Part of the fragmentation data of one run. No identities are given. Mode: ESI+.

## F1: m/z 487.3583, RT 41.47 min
strong (>30%): 487.3597
medium (5-30%): 84.0833 150.1404 162.9021 257.1401 281.1902 350.8176 377.3185 410.7711 465.7591 483.9396 484.3640 485.3886
weak (<5%): 442.8908

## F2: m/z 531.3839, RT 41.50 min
strong (>30%): 531.3882
medium (5-30%): 174.0848 250.2522 343.2101 355.2980 368.2054 410.7598 419.2542 438.8667 447.3343 461.6536 493.2938 529.3078 529.3753

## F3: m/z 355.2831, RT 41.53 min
strong (>30%): 135.1162 184.0678 212.1930 223.2446 254.2664 313.2913 321.3046 322.3090 338.3447 339.3575 353.2713 355.2798
medium (5-30%): 128.1067 335.1502

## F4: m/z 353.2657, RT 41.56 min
strong (>30%): 184.0710 338.3405 350.2448 353.2673
medium (5-30%): 90.9177 133.8294 135.1137 240.2381 271.7319 321.0141 321.3206 333.1253 350.7604 351.2018

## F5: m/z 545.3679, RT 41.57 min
strong (>30%): 543.4162 545.3613
medium (5-30%): 198.9629 263.1539 273.1728 293.1658 343.1842 358.1672 406.3706 473.3778 481.2364 506.2335 525.4490 542.4352

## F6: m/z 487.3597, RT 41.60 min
strong (>30%): 487.3615
medium (5-30%): 197.9881 257.9000 304.1550 360.0211 378.2893 413.2096 430.4430 437.8966 445.2632 452.8521 485.1091 485.3369 485.3772

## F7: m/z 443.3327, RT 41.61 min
strong (>30%): 443.3348
medium (5-30%): 143.0866 298.1440 303.7529 310.2085 411.7638 430.0841 438.9917 440.2675 440.3300 441.3429 441.4991
weak (<5%): 436.8030 439.0542

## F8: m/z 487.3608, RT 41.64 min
strong (>30%): 487.3603
medium (5-30%): 158.9572 329.3866 343.1950 347.2035 384.3423 418.8752 433.1656 484.4257 485.3378 485.3722 485.4635 485.6650
weak (<5%): 285.7200

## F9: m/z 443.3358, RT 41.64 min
strong (>30%): 441.3168 441.3477 443.3373
medium (5-30%): 184.0809 189.0511 196.1289 265.9837 282.1817 327.1674 342.3004 359.2591 380.2794 422.8280 441.2747

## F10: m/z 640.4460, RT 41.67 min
strong (>30%): 237.1500 257.8290 261.1474 307.1891 312.2984 319.1882 345.7555 439.7906 473.8135 501.3851 587.9241 637.4105 637.9852 640.4455

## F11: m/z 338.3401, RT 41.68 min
strong (>30%): 64.9594 128.1087 145.1082 185.1183 304.2900 321.3165 338.3384
medium (5-30%): 147.0693 171.1040 198.1782 237.2148 251.2375 296.7274 322.3263

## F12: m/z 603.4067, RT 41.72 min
strong (>30%): 601.4888 603.4045
medium (5-30%): 210.1561 211.0016 215.1143 322.7557 343.1812 410.2529 410.7565 459.2863 557.3666 600.4278 601.4532 601.5435

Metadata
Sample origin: Mus musculus
Acquired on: maXis
Sample: material: brain
Data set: Autism MIA mouse model 20140808
Accession: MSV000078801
